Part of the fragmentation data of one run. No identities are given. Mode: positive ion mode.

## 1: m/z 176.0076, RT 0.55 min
76.9977 329
86.0025 403
86.9917 354
88.9994 79
95.0068 999
96.0051 76
99.0012 78
104.0140 520
107.9881 81
116.0037 512
117.9992 68
125.0100 234
136.9596 74
146.0042 232

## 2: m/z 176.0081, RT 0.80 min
76.9992 66
86.0011 331
86.0500 49
86.9939 87
87.9966 70
95.0080 999
95.9993 206
104.0121 352
106.9960 60
116.0045 231
118.9908 48
119.9170 58
125.0091 80
137.0029 81

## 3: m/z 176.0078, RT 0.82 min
76.9963 110
77.9855 56
86.0018 477
86.9905 54
88.9944 67
95.0073 999
96.0017 73
104.0118 90
116.0054 333
117.9941 51
118.9912 95
125.0102 197
146.0088 86
152.9769 82

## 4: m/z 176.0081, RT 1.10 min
76.9950 111
86.0029 155
86.9945 155
95.0090 999
96.0012 207
103.9857 50
104.0119 292
107.9894 43
116.0063 189
118.0037 47
118.9479 42
125.0109 84
146.0052 143

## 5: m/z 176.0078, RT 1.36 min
77.0002 153
77.9674 89
79.0213 44
86.0041 716
86.9856 55
95.0091 999
98.0050 75
104.0146 521
105.0104 49
115.9766 65
116.0045 289
125.0090 224
146.0066 499

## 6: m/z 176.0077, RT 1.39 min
76.9979 68
86.0035 160
94.9778 76
95.0091 999
96.0006 49
99.0085 55
104.0132 299
106.9986 143
116.0055 241
116.9947 82
146.0070 115

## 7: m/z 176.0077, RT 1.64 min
76.9987 131
86.0020 382
95.0089 999
96.0091 60
96.0225 50
98.9859 55
104.0143 242
107.0008 82
108.9969 52
109.9877 45
116.0052 265
125.0105 100
137.0005 86
146.0073 138

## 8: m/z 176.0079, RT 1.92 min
86.0032 399
95.0085 999
96.0992 40
104.0142 179
116.0047 217
116.9916 60
117.9984 54
125.0110 120
146.0055 44

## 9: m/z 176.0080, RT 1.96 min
76.9981 111
86.0031 651
86.9921 217
94.9647 53
95.0084 999
96.0070 116
102.9527 52
103.9990 91
104.0150 294
107.0021 148
116.0065 422
118.0014 89
118.9474 59
125.0122 57

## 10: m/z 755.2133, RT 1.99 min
127.0357 369
135.0425 231
137.0183 184
137.0601 390
139.0407 633
163.0372 595
187.0449 184
247.0591 262
271.0593 381
287.0594 283
289.0697 376
305.1037 999
427.0972 266
593.1679 257

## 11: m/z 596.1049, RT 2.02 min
107.0505 193
149.0225 310
153.0153 189
215.0707 646
243.0653 999
244.0735 269
271.0609 742
272.0627 421
299.0417 334
327.0215 320
345.0303 278
346.0287 169
363.0366 189
579.0580 359

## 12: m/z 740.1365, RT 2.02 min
149.0219 160
215.0685 348
243.0652 657
244.0694 154
271.0591 999
272.0666 162
289.0715 310
308.0454 372
319.0454 141
327.0164 463
345.0301 500
363.0345 328
579.0626 282
615.0786 514

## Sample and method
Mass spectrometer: Maxis II HD Bruker q-TOF
Run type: standard
Material: 2,4,6-trihydroxy-2-[(4-hydroxyphenyl)methyl]-1-benzofuran-3-one
Title: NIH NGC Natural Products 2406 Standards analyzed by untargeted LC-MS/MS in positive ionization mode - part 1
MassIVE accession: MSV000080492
